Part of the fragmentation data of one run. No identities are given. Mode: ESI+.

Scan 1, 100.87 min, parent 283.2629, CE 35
very strong [over 50%] at m/z 247.294, 265.141.
strong [20 to 50%] at m/z 135.043, 241.188.
medium [5 to 20%] at m/z 95.039, 109.088, 114.936, 121.119, 123.001, 148.905, 151.076, 154.915, 161.070, 177.192, 183.174, 213.093, 237.150, 238.978.
weak [up to 5%] at m/z 171.175, 191.104, 238.123, 255.870.

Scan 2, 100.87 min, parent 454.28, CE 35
very strong [over 50%] at m/z 422.297, 436.024.
strong [20 to 50%] at m/z 353.365, 387.148, 418.380, 423.152, 435.305, 437.434.
medium [5 to 20%] at m/z 135.031, 143.033, 159.146, 167.179, 199.154, 212.972, 219.022, 220.082, 226.058, 239.168, 240.251, 259.279, 310.304, 363.403, 398.153, 405.160, 413.996, 419.235, 421.313.
weak [up to 5%] at m/z 371.265.

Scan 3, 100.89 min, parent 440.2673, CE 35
very strong [over 50%] at m/z 422.267.
medium [5 to 20%] at m/z 267.207, 345.230, 351.429, 380.120, 409.313, 421.496, 423.387.
weak [up to 5%] at m/z 177.090.

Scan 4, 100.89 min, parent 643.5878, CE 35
very strong [over 50%] at m/z 625.700.
strong [20 to 50%] at m/z 626.576.
medium [5 to 20%] at m/z 223.232, 307.095, 327.249, 373.907, 411.337, 420.321, 459.426, 476.513, 514.331, 518.669, 542.208, 544.660, 573.079, 573.791, 576.372, 594.590, 597.109, 608.540, 612.521, 624.660.
weak [up to 5%] at m/z 248.805, 272.004, 384.935, 432.690, 485.555, 548.250.

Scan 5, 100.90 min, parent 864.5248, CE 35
very strong [over 50%] at m/z 743.128, 847.327.
strong [20 to 50%] at m/z 611.195, 846.343.
medium [5 to 20%] at m/z 329.089, 375.307, 400.991, 476.905, 507.167, 520.882, 561.542, 655.177, 743.729, 759.392, 816.522, 832.581.
weak [up to 5%] at m/z 417.228, 552.246, 639.203.

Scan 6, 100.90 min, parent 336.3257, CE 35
very strong [over 50%] at m/z 319.355.
strong [20 to 50%] at m/z 301.330.
medium [5 to 20%] at m/z 318.111.
weak [up to 5%] at m/z 189.206, 198.090, 277.102.

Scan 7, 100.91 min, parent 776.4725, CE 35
very strong [over 50%] at m/z 655.362, 759.332.
strong [20 to 50%] at m/z 758.494.
medium [5 to 20%] at m/z 266.754, 520.608, 549.259, 551.192, 566.195, 635.157, 659.762, 698.904, 709.681, 715.310, 744.552.
weak [up to 5%] at m/z 372.957, 464.048, 624.182.

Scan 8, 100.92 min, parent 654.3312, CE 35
very strong [over 50%] at m/z 636.735, 637.472.
strong [20 to 50%] at m/z 635.532.
medium [5 to 20%] at m/z 371.359, 401.423, 429.439, 443.140, 523.640, 599.623.
weak [up to 5%] at m/z 265.158, 428.832, 439.461, 444.979, 595.506.

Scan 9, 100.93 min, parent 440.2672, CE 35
very strong [over 50%] at m/z 422.314.
strong [20 to 50%] at m/z 421.652.
medium [5 to 20%] at m/z 127.989, 353.270, 383.453, 386.048, 387.070, 409.237, 423.289.
weak [up to 5%] at m/z 240.802, 261.166, 267.155, 395.901.

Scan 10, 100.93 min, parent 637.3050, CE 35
very strong [over 50%] at m/z 581.270.
medium [5 to 20%] at m/z 525.245.

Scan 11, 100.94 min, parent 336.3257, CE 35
very strong [over 50%] at m/z 319.212.
strong [20 to 50%] at m/z 301.351.
medium [5 to 20%] at m/z 226.132, 254.268.
weak [up to 5%] at m/z 240.285.

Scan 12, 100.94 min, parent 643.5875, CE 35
very strong [over 50%] at m/z 625.369.
strong [20 to 50%] at m/z 594.404, 612.485, 626.404.
medium [5 to 20%] at m/z 229.221, 270.865, 355.962, 369.978, 403.805, 408.890, 432.939, 434.245, 444.951, 465.556, 508.431, 512.507, 522.285, 523.174, 534.583, 560.420, 562.928, 568.000, 573.318, 583.494, 607.595, 611.564, 623.129, 624.125.

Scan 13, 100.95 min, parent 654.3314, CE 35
very strong [over 50%] at m/z 637.459.
strong [20 to 50%] at m/z 635.575, 636.825.
medium [5 to 20%] at m/z 383.237, 599.547.
weak [up to 5%] at m/z 425.358, 605.558.

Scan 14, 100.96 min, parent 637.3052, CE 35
very strong [over 50%] at m/z 581.335.
medium [5 to 20%] at m/z 525.305.

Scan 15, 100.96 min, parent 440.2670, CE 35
very strong [over 50%] at m/z 422.159.
strong [20 to 50%] at m/z 394.074, 423.181.
medium [5 to 20%] at m/z 174.225, 201.046, 268.972, 277.193, 284.124, 295.277, 340.881, 353.370, 355.068, 356.830, 363.410, 369.718, 380.963, 386.753.
weak [up to 5%] at m/z 175.106, 225.283, 236.193, 404.054, 407.786, 409.266.

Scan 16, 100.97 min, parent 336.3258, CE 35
very strong [over 50%] at m/z 301.280.
strong [20 to 50%] at m/z 318.720.
medium [5 to 20%] at m/z 167.033, 184.171, 198.115, 212.254, 235.194, 240.156, 254.132, 266.201, 280.207, 305.247.
weak [up to 5%] at m/z 193.104, 217.156, 226.253.

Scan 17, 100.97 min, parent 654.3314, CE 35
very strong [over 50%] at m/z 638.350.
strong [20 to 50%] at m/z 636.677, 637.707.
medium [5 to 20%] at m/z 605.663, 609.223.
weak [up to 5%] at m/z 601.707.

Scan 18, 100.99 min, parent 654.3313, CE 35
very strong [over 50%] at m/z 637.233.
medium [5 to 20%] at m/z 635.530.

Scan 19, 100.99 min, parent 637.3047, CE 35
very strong [over 50%] at m/z 581.306.
medium [5 to 20%] at m/z 525.376.

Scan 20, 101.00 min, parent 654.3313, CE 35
very strong [over 50%] at m/z 638.377.
strong [20 to 50%] at m/z 636.748.
medium [5 to 20%] at m/z 637.618.
weak [up to 5%] at m/z 390.423.

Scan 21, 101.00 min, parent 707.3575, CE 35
very strong [over 50%] at m/z 637.306.
medium [5 to 20%] at m/z 477.093, 479.587, 595.314, 631.929, 688.718, 689.797.

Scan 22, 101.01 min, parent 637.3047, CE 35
very strong [over 50%] at m/z 581.296, 582.322.
medium [5 to 20%] at m/z 525.340, 526.287.

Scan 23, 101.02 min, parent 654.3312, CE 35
very strong [over 50%] at m/z 638.406.
strong [20 to 50%] at m/z 637.545.
medium [5 to 20%] at m/z 636.490.
weak [up to 5%] at m/z 384.440.

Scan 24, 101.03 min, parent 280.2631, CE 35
very strong [over 50%] at m/z 263.151.
strong [20 to 50%] at m/z 245.256.
medium [5 to 20%] at m/z 249.048.

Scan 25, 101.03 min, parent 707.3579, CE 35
very strong [over 50%] at m/z 637.422.
medium [5 to 20%] at m/z 657.737, 679.898, 689.255.
weak [up to 5%] at m/z 640.378.

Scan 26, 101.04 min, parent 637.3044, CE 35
very strong [over 50%] at m/z 581.267, 582.357.
medium [5 to 20%] at m/z 525.290, 526.333.

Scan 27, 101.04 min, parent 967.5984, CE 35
very strong [over 50%] at m/z 740.801, 950.312.
strong [20 to 50%] at m/z 432.422, 557.251, 588.457, 647.451, 698.440, 725.386, 739.557, 747.206, 893.252, 948.753, 949.374, 951.252.
medium [5 to 20%] at m/z 431.089, 592.488, 822.811, 837.175, 888.801.

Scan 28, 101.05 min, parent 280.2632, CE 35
very strong [over 50%] at m/z 263.250.
strong [20 to 50%] at m/z 245.232.
weak [up to 5%] at m/z 249.019.

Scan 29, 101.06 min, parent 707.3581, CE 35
very strong [over 50%] at m/z 637.370.
medium [5 to 20%] at m/z 680.116, 688.522, 689.673.
weak [up to 5%] at m/z 676.435.

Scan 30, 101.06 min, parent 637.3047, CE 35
very strong [over 50%] at m/z 582.343.
strong [20 to 50%] at m/z 581.297.
medium [5 to 20%] at m/z 525.193, 526.325.

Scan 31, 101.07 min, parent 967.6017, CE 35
very strong [over 50%] at m/z 619.768, 890.130, 935.636, 948.662.
strong [20 to 50%] at m/z 473.224, 637.156, 763.030, 862.944, 949.625.
medium [5 to 20%] at m/z 469.964.

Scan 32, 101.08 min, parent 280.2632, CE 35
very strong [over 50%] at m/z 245.191, 263.169.

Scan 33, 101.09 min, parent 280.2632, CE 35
very strong [over 50%] at m/z 246.212, 264.290.
strong [20 to 50%] at m/z 263.148.
medium [5 to 20%] at m/z 245.264.

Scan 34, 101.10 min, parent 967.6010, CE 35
very strong [over 50%] at m/z 700.479, 737.668, 738.717, 739.529, 833.957, 950.904.
strong [20 to 50%] at m/z 373.426, 384.258, 647.715, 682.551, 695.718, 698.385, 741.169, 756.961, 766.692, 812.302, 840.471, 924.246, 948.948.
medium [5 to 20%] at m/z 636.624, 657.513, 697.664, 755.574, 770.881.

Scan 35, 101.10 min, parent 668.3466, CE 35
very strong [over 50%] at m/z 637.385.

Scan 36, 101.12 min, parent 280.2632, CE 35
very strong [over 50%] at m/z 264.297.
strong [20 to 50%] at m/z 246.198.
medium [5 to 20%] at m/z 263.242.

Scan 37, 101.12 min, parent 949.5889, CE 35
very strong [over 50%] at m/z 761.578.
medium [5 to 20%] at m/z 351.208, 469.414, 470.465, 507.172, 525.619, 697.079, 706.033, 743.463, 762.603, 763.508, 932.709.
weak [up to 5%] at m/z 299.169, 841.229.

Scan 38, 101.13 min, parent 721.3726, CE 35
very strong [over 50%] at m/z 637.441.
medium [5 to 20%] at m/z 459.245, 529.797, 575.895, 579.524, 625.697, 671.711, 683.873, 702.313, 703.565.
weak [up to 5%] at m/z 370.098, 426.278.

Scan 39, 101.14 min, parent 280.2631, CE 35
very strong [over 50%] at m/z 264.281.
strong [20 to 50%] at m/z 263.221.

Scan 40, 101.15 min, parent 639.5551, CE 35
very strong [over 50%] at m/z 622.669.
strong [20 to 50%] at m/z 372.395, 389.333, 591.322, 611.685, 621.662.
medium [5 to 20%] at m/z 188.955, 277.148, 283.315, 347.390, 371.443, 390.260, 391.148, 406.815, 553.490, 562.469, 564.280, 583.398, 584.373, 595.444, 606.870, 609.607, 612.704, 623.598.
weak [up to 5%] at m/z 209.081, 345.286, 353.293, 453.520.

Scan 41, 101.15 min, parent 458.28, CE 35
very strong [over 50%] at m/z 439.355, 440.238.
strong [20 to 50%] at m/z 402.444, 423.087.
medium [5 to 20%] at m/z 151.133, 175.068, 186.861, 190.130, 199.179, 205.237, 216.985, 270.093, 299.078, 311.809, 334.750, 381.192, 389.408, 398.457, 401.030, 405.315, 408.749, 413.813, 416.428, 417.150, 427.456, 441.121.
weak [up to 5%] at m/z 298.229, 314.896.

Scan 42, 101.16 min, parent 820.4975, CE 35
very strong [over 50%] at m/z 803.416.
strong [20 to 50%] at m/z 477.001, 671.280, 699.333, 802.743.
medium [5 to 20%] at m/z 442.302, 579.210, 595.593, 618.490, 665.843, 700.038, 786.574.
weak [up to 5%] at m/z 375.067, 463.421.

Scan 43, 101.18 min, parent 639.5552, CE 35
very strong [over 50%] at m/z 611.418, 621.616.
strong [20 to 50%] at m/z 369.338, 389.293, 582.229, 583.275.
medium [5 to 20%] at m/z 247.020, 349.732, 358.176, 371.411, 373.323, 387.087, 407.103, 451.543, 497.287, 526.902, 608.353, 612.201, 622.402.

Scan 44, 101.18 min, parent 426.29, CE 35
very strong [over 50%] at m/z 408.335.
strong [20 to 50%] at m/z 339.312, 366.325, 395.431, 409.312.
medium [5 to 20%] at m/z 216.220, 294.074, 311.286, 342.232, 353.179, 356.290, 359.013, 363.382, 373.021, 376.800, 377.406, 379.449, 381.173, 391.399, 398.112, 407.389.
weak [up to 5%] at m/z 182.973, 225.997, 228.166, 293.349, 340.882, 385.256, 394.056.

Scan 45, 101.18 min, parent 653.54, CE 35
very strong [over 50%] at m/z 635.454.
strong [20 to 50%] at m/z 296.215, 383.444, 401.192, 439.481, 443.527, 636.243.
medium [5 to 20%] at m/z 265.110, 265.782, 313.243, 371.312, 389.217, 431.243, 457.686, 549.447, 579.478, 586.780, 591.786, 593.389, 599.749, 600.616, 612.379, 617.816.
weak [up to 5%] at m/z 251.167, 403.344, 583.542.

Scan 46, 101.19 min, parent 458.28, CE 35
very strong [over 50%] at m/z 440.225, 441.109.
strong [20 to 50%] at m/z 205.892, 384.281, 395.971, 409.348, 439.315.
medium [5 to 20%] at m/z 172.847, 177.090, 201.203, 207.131, 223.158, 253.091, 258.281, 291.082, 310.919, 367.453, 381.196, 386.272, 391.246, 411.029, 413.224, 416.137, 423.152, 426.454.
weak [up to 5%] at m/z 213.262, 412.277, 429.020.

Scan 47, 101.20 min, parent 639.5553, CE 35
very strong [over 50%] at m/z 621.469.
strong [20 to 50%] at m/z 371.283, 389.260.
medium [5 to 20%] at m/z 204.867, 335.213, 369.179, 406.784, 560.467, 581.168, 582.299, 583.195, 611.863.
weak [up to 5%] at m/z 314.241, 412.037, 467.390, 567.455, 608.383, 622.306.

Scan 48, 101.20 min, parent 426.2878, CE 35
very strong [over 50%] at m/z 408.243.
strong [20 to 50%] at m/z 280.941, 357.256, 409.322.
medium [5 to 20%] at m/z 216.165, 255.309, 266.907, 296.340, 313.276, 339.173, 380.359, 382.233, 407.207.
weak [up to 5%] at m/z 355.392.

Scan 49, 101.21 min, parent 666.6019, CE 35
very strong [over 50%] at m/z 311.183, 425.868, 648.315.
strong [20 to 50%] at m/z 412.764, 434.141, 507.430, 537.274, 557.497, 577.299, 580.623, 594.785, 608.569, 630.505, 631.747, 649.010.
medium [5 to 20%] at m/z 312.202, 343.421, 355.171, 386.256, 407.352, 437.356, 462.396, 468.983, 520.617, 525.817, 595.659, 617.672, 621.297.

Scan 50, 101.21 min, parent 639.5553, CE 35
very strong [over 50%] at m/z 621.513, 622.646.
strong [20 to 50%] at m/z 611.688, 612.732.
medium [5 to 20%] at m/z 204.856, 300.022, 321.044, 352.142, 371.305, 372.079, 390.381, 430.869, 529.977, 545.127, 562.500, 573.587, 582.473, 584.460, 585.117, 591.542, 595.232, 604.471, 605.276, 611.027, 623.641.
weak [up to 5%] at m/z 369.400, 434.077, 510.482.

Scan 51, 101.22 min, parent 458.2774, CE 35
very strong [over 50%] at m/z 412.200, 426.915, 439.301, 440.435, 441.192.
strong [20 to 50%] at m/z 345.415, 387.252, 387.935, 409.402.
medium [5 to 20%] at m/z 186.823, 189.209, 206.927, 294.972, 304.750, 319.259, 336.064, 355.304, 358.334, 366.220, 371.421, 388.685, 391.363, 394.686, 395.313, 408.470, 412.985, 417.689, 422.184.

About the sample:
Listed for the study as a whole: food metagenome, blank sample
MS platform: LTQ-FT (Thermo Fisher Scientific)
Sample: organism: food metagenome; food: Lactic acid bacteria beverages
Dataset: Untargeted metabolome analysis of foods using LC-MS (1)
